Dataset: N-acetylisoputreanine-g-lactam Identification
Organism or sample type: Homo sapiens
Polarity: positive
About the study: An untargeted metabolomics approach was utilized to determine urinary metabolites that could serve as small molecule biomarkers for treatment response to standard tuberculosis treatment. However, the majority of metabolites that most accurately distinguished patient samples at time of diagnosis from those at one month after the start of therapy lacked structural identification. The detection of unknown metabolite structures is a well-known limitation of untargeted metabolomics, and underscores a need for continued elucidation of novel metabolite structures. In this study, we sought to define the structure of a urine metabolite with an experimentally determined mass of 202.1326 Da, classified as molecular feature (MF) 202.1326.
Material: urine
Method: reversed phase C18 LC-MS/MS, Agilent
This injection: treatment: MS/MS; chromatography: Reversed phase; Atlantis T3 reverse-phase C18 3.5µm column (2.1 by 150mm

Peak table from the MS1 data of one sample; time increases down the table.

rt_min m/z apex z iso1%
24.35 413.158 1.0e4 - -
24.36 451.212 1.3e4 1 34
24.36 725.190 1.1e4 1 40
24.36 248.101 9.9e3 - -
24.37 459.136 6.7e4 1 23
24.37 130.063 6.7e4 - -
24.37 193.100 3.6e4 - -
24.37 412.144 2.0e4 - -
24.37 369.360 1.3e4 - -
24.37 327.094 1.2e4 - -
24.38 247.108 1.8e4 - -
24.40 311.295 2.5e4 - -
24.41 372.111 1.1e4 - -
24.42 213.126 2.9e4 - -
24.42 346.204 2.1e4 - -
24.43 271.127 1.4e4 - -
24.44 116.073 1.1e4 - -
24.46 324.112 1.2e4 - -
24.47 340.107 5.7e4 1 20
24.47 105.035 4.1e4 1 8
24.47 379.213 1.7e4 - -
24.49 377.151 6.0e4 - -
24.49 378.161 1.5e4 - -
24.49 350.093 1.0e4 - -
24.51 250.114 2.1e4 - -
24.53 274.205 4.8e4 - -
24.53 267.128 1.0e4 - -
24.54 403.199 1.9e4 1 27
24.54 420.226 1.4e4 - -
24.54 209.149 1.4e4 - -
24.54 172.100 1.3e4 - -
24.55 317.175 2.6e4 1 33
24.55 264.060 1.8e4 - -
24.55 401.182 1.5e4 - -
24.55 207.130 1.4e4 - -
24.58 156.103 3.4e4 - -
24.58 238.111 2.4e4 - -
24.58 339.118 1.3e4 - -
24.58 359.189 1.2e4 - -
24.59 128.109 6.4e4 - -
24.59 86.097 2.5e4 - -
24.59 523.255 1.0e4 1 32
24.59 422.229 9.9e3 - -
24.61 353.116 1.1e4 - -
24.63 62.048 1.1e4 - -
24.63 316.090 1.1e4 - -
24.64 389.225 2.1e4 - -
24.64 434.274 1.2e4 - -
24.66 343.227 4.7e4 - -
24.68 388.238 2.6e4 - -
24.71 230.077 3.5e4 - -
24.71 209.132 2.0e4 - -
24.72 232.115 2.9e4 - -
24.72 284.191 1.9e4 - -
24.72 206.082 1.4e4 - -
24.72 265.126 1.4e4 - -
24.73 326.201 7.2e4 1 21
24.73 62.052 1.3e4 - -
24.73 264.110 1.1e4 - -
24.74 260.187 1.4e4 - -
24.74 81.070 1.3e4 - -
24.74 214.142 1.1e4 - -
24.74 186.114 9.9e3 - -
24.75 121.030 3.6e4 - -
24.75 225.118 2.3e4 1 18
24.75 559.281 1.3e4 1 36
24.75 208.101 9.9e3 - -
24.76 390.176 1.1e4 1 32
24.77 203.128 4.2e4 - -
24.77 167.107 2.9e4 1 12
24.77 550.257 1.3e4 1 36
24.77 149.097 9.9e3 - -
24.79 275.133 2.9e4 - -
24.79 277.138 1.1e4 - -
24.80 194.070 4.8e4 - -
24.80 345.135 3.6e4 - -
24.80 389.165 3.2e4 1 36
24.80 141.021 1.6e4 - -
24.80 351.112 1.5e4 - -
24.80 316.215 1.5e4 - -
24.82 344.257 7.3e4 - -
24.82 232.192 4.0e4 - -
24.82 249.082 3.9e4 - -
24.82 237.078 2.7e4 - -
24.82 293.109 2.6e4 - -
24.82 345.256 1.8e4 - -
24.82 159.032 1.7e4 - -
24.82 307.084 1.4e4 - -
24.83 451.172 1.3e4 - -
24.83 84.046 1.1e4 - -
24.84 228.127 7.4e4 - -
24.84 129.068 5.5e4 - -
24.84 147.077 5.5e4 - -
24.84 227.140 3.9e4 - -
24.84 511.279 2.8e4 1 31
24.84 245.481 1.5e4 - -
24.85 211.139 1.9e4 - -
24.85 101.067 1.1e4 - -
24.86 279.147 1.5e4 - -
24.87 241.112 1.8e4 - -
24.87 229.139 1.6e4 - -
24.87 322.141 1.2e4 1 29
24.87 268.137 1.1e4 - -
24.89 218.126 2.5e4 - -
24.89 351.117 1.1e4 - -
24.90 476.313 1.2e4 - -
24.90 181.090 1.2e4 - -
24.92 97.066 2.4e4 1 14
24.92 173.094 1.8e4 - -
24.93 241.115 1.5e4 - -
24.93 441.128 1.3e4 - -
24.93 294.169 1.3e4 - -
24.93 325.145 1.1e4 - -
24.95 616.233 1.5e4 1 35
24.95 312.077 1.2e4 - -
24.96 209.124 4.1e4 - -
24.96 261.135 2.8e4 - -
24.96 374.256 1.8e4 - -
24.97 425.132 2.0e4 - -
24.97 300.219 1.1e4 - -
24.99 263.143 1.1e4 - -
24.99 332.241 1.0e4 1 25
25.02 162.057 1.8e4 - -
25.03 227.134 4.6e4 - -
25.03 311.096 1.2e4 - -
25.04 487.122 1.9e4 - -
25.04 290.148 1.2e4 - -
25.06 218.139 1.7e4 - -
25.06 248.118 1.3e4 - -
25.07 155.106 3.4e4 - -
25.07 223.100 1.5e4 - -
25.07 303.158 1.3e4 - -
25.08 380.190 1.3e4 - -
25.09 362.175 1.1e4 - -
25.13 225.120 1.1e4 - -
25.15 319.134 1.5e4 - -
25.15 173.091 1.3e4 - -
25.16 278.163 4.8e4 - -
25.16 232.122 4.7e4 1 19
25.16 243.127 4.5e4 - -
25.16 323.131 1.8e4 - -
25.16 283.120 1.8e4 - -
25.16 360.240 1.4e4 - -
25.16 181.089 1.2e4 - -
25.16 331.228 1.1e4 - -
25.17 279.161 1.1e4 - -
25.17 214.115 1.0e4 - -
25.18 372.244 5.3e4 1 23
25.18 107.052 1.3e4 - -
25.18 270.087 1.0e4 - -
25.19 396.200 3.6e4 - -
25.20 361.159 2.7e4 - -
25.20 156.104 1.4e4 - -
25.20 354.231 1.4e4 - -
25.21 128.109 2.1e4 - -
25.21 152.076 1.1e4 - -
25.21 268.126 1.0e4 - -
25.23 265.119 2.4e4 - -
25.23 294.173 1.9e4 - -
25.23 731.227 1.3e4 1 44
25.24 249.096 4.6e4 - -
25.24 251.098 1.5e4 - -
25.24 379.169 1.4e4 - -
25.24 164.071 1.3e4 - -
25.24 209.146 1.3e4 - -
25.24 343.148 1.1e4 - -
25.25 489.138 1.7e4 - -
25.25 472.111 1.5e4 - -
25.26 441.132 1.3e4 - -
25.26 313.178 1.3e4 - -
25.26 420.220 1.2e4 - -
25.27 271.166 1.7e4 - -
25.27 390.229 1.2e4 - -
25.28 352.209 1.6e4 - -
25.29 403.198 1.3e4 - -
25.30 62.049 1.2e4 - -
25.31 308.163 1.3e4 - -
25.31 374.251 1.2e4 - -
25.31 373.156 1.1e4 - -
25.34 183.104 3.6e4 1 18
25.34 219.127 1.6e4 1 17
25.34 357.128 1.3e4 - -
25.34 392.166 1.1e4 - -
25.34 191.131 9.7e3 - -
25.35 137.062 5.5e4 - -
25.35 401.180 1.2e4 - -
25.36 312.207 2.1e4 - -
25.36 227.138 1.1e4 - -
25.37 518.230 1.0e4 - -
25.38 460.219 9.6e3 - -
25.40 287.194 1.0e4 - -
25.41 199.100 6.3e4 - -
25.41 390.251 2.6e4 - -
25.41 311.079 1.1e4 - -
25.42 211.137 1.4e4 - -
25.44 280.125 4.0e4 - -
25.45 210.082 1.9e4 - -
25.45 135.046 1.1e4 - -
25.45 90.056 9.7e3 - -
25.47 208.100 5.5e4 - -
25.47 265.119 2.3e4 - -
25.48 316.215 2.0e4 - -
25.48 209.114 1.3e4 - -
25.49 502.128 1.3e4 - -
25.50 217.113 3.4e4 - -
25.50 291.178 1.0e4 - -
25.51 239.098 1.9e4 - -
25.51 423.198 1.1e4 1 46
25.54 277.123 4.0e4 - -
25.54 190.110 3.5e4 - -
25.54 181.097 2.8e4 - -
25.54 233.121 1.2e4 - -
25.54 520.334 1.0e4 - -
25.54 127.078 9.9e3 - -
25.55 195.067 4.2e4 - -
25.55 252.092 2.2e4 - -
25.55 62.053 1.9e4 - -
25.55 204.075 1.0e4 - -
25.55 306.152 1.0e4 - -
25.56 288.169 2.2e4 1 27
25.56 109.067 1.3e4 - -
25.56 246.151 9.8e3 - -
25.57 83.086 4.5e4 1 8
25.57 111.082 4.3e4 1 9
25.57 392.163 3.4e4 - -
25.57 360.239 2.2e4 - -
25.57 285.213 1.5e4 - -
25.58 207.134 2.1e4 - -
25.58 225.127 1.5e4 - -
25.59 76.040 3.3e4 - -
25.60 359.224 1.2e4 - -
25.61 193.054 1.1e4 - -
25.62 358.227 4.7e4 - -
25.64 227.100 5.1e4 - -
25.65 333.249 2.1e4 - -
25.65 283.012 1.5e4 1 16
25.67 167.075 4.2e4 - -
25.67 380.187 2.0e4 - -
25.67 139.077 1.4e4 1 14
25.70 195.080 1.6e4 - -
25.72 121.073 6.8e4 - -
25.72 456.195 1.5e4 1 38
25.73 243.129 4.8e4 1 17
25.73 278.163 3.0e4 - -
25.75 201.117 2.8e4 - -
25.75 225.121 1.4e4 1 18
25.75 424.140 1.2e4 - -
25.78 325.173 1.4e4 - -
25.78 407.206 1.0e4 1 36
25.79 518.231 2.4e4 - -
25.79 135.117 1.8e4 1 14
25.80 364.201 2.2e4 - -
25.80 153.126 2.1e4 - -
25.80 280.127 1.9e4 - -
25.80 423.200 1.5e4 - -
25.80 247.153 1.4e4 - -
25.82 378.185 1.1e4 - -
25.83 302.146 5.0e4 - -
25.83 275.138 2.4e4 1 25
25.85 322.140 2.1e4 - -
25.85 242.142 1.8e4 - -
25.85 370.230 1.5e4 - -
25.85 366.237 1.1e4 - -
25.86 380.197 3.0e4 - -
25.86 376.272 1.9e4 - -
25.86 195.093 1.8e4 - -
25.86 249.137 1.2e4 1 20
25.87 119.051 5.5e4 - -
25.87 231.128 2.2e4 - -
25.88 316.138 2.5e4 - -
25.92 199.101 3.3e4 - -
25.92 181.089 1.3e4 - -
25.93 211.135 2.1e4 - -
25.93 229.147 1.4e4 - -
25.98 243.121 2.8e4 1 21
25.98 247.154 1.3e4 - -
25.99 197.085 4.6e4 - -
25.99 153.062 1.7e4 - -
25.99 269.144 1.5e4 - -
25.99 137.065 1.1e4 - -
25.99 407.226 1.1e4 - -
26.00 237.081 1.5e4 - -
26.00 389.218 1.5e4 - -
26.00 179.077 1.1e4 - -
26.00 245.137 1.1e4 - -
26.01 121.084 6.2e4 - -
26.01 220.155 1.8e4 - -
26.01 139.108 9.7e3 - -
26.02 97.066 4.6e4 1 10
26.02 107.087 4.2e4 1 10
26.02 302.235 4.1e4 - -
26.02 216.160 1.5e4 - -
26.02 227.136 1.5e4 - -
26.02 427.228 1.3e4 - -
26.02 279.143 1.3e4 - -
26.02 359.220 1.1e4 - -
26.02 459.173 1.1e4 - -
26.02 127.078 1.0e4 - -
26.02 311.184 9.9e3 - -
26.03 62.057 2.1e4 - -
26.03 263.161 1.3e4 - -
26.03 383.179 1.2e4 - -
26.03 131.086 1.0e4 - -
26.04 271.168 3.8e4 1 17
26.04 193.125 9.6e3 - -
26.06 340.193 1.3e4 - -
26.06 376.268 1.1e4 - -
26.08 76.040 4.2e4 1 8
26.09 208.099 4.8e4 - -
26.09 120.082 1.4e4 - -
26.10 421.139 2.0e4 - -
26.10 414.209 1.4e4 - -
26.10 390.248 9.7e3 - -
26.11 287.205 2.4e4 - -
26.11 166.089 1.7e4 - -
26.11 267.113 1.7e4 - -
26.11 446.204 1.2e4 1 40
26.12 428.218 1.1e4 - -
26.17 279.145 4.8e4 1 18
26.17 356.257 4.1e4 - -
26.17 455.195 1.0e4 1 34
26.18 378.183 2.3e4 - -
26.18 207.096 1.5e4 - -
26.18 535.279 1.2e4 1 41
26.18 253.113 1.1e4 - -
26.18 252.129 1.1e4 - -
26.19 303.161 3.1e4 1 31
26.20 263.057 2.1e4 1 16
26.20 128.110 1.0e4 - -
26.21 240.127 2.5e4 - -
26.21 147.078 1.9e4 - -
26.21 62.046 1.1e4 - -
26.21 239.136 1.1e4 - -
26.22 130.053 4.3e4 - -
26.22 257.484 9.9e3 - -
26.22 129.071 9.8e3 - -
26.29 291.145 9.7e3 - -
26.30 199.106 1.0e4 - -
26.31 223.080 3.6e4 - -
26.31 388.132 2.5e4 - -
26.31 326.181 1.0e4 - -
26.32 306.170 1.4e4 1 35
26.33 428.131 1.0e4 - -
26.34 157.089 4.0e4 1 10
26.34 191.076 2.9e4 - -
26.34 305.123 2.6e4 - -
26.34 175.101 1.9e4 - -
26.35 205.144 1.2e4 - -
26.35 169.122 9.7e3 - -
26.40 265.143 2.9e4 - -
26.40 441.182 1.9e4 1 29
26.40 323.166 9.8e3 - -
26.41 376.269 1.7e4 - -
26.42 296.286 7.4e4 - -
26.42 591.141 3.6e4 1 29
26.42 395.183 3.0e4 - -
26.42 134.065 1.7e4 - -
26.43 318.056 4.6e4 1 17
26.43 296.554 1.6e4 - -
26.43 298.199 1.5e4 - -
26.43 542.181 1.4e4 1 31
26.43 208.102 1.2e4 - -
26.43 198.025 1.2e4 1 12
26.43 62.051 1.0e4 - -
26.44 269.150 4.8e4 1 16
26.44 249.124 1.9e4 - -
26.45 172.078 3.5e4 - -
26.45 382.176 2.9e4 - -
26.45 239.142 1.9e4 - -
26.45 189.115 1.4e4 - -
26.47 131.073 1.1e4 - -
26.47 366.240 1.0e4 - -
26.51 360.174 1.4e4 - -
26.51 325.167 1.2e4 - -
26.52 157.117 2.1e4 - -
26.52 221.070 1.1e4 - -
26.53 203.130 3.5e4 - -
26.53 225.119 2.0e4 - -
26.53 209.122 1.4e4 - -
26.53 246.139 1.2e4 - -
26.53 205.135 1.2e4 - -
26.54 183.106 1.2e4 - -
26.54 186.119 1.1e4 - -
26.54 243.130 9.9e3 - -
26.55 204.126 6.9e4 - -
26.56 245.141 1.4e4 - -
26.58 158.119 2.3e4 - -
26.58 227.136 1.5e4 1 25
26.58 219.133 1.0e4 - -
26.59 206.053 2.0e4 - -
26.61 449.232 1.8e4 1 39
26.61 135.049 1.0e4 - -
26.63 396.177 1.7e4 - -
26.64 298.204 2.4e4 - -
26.64 319.135 2.2e4 - -
26.64 226.079 1.7e4 - -
26.64 146.064 1.7e4 - -
26.64 431.160 1.6e4 - -
26.65 151.042 1.7e4 - -
26.65 466.233 1.6e4 1 39
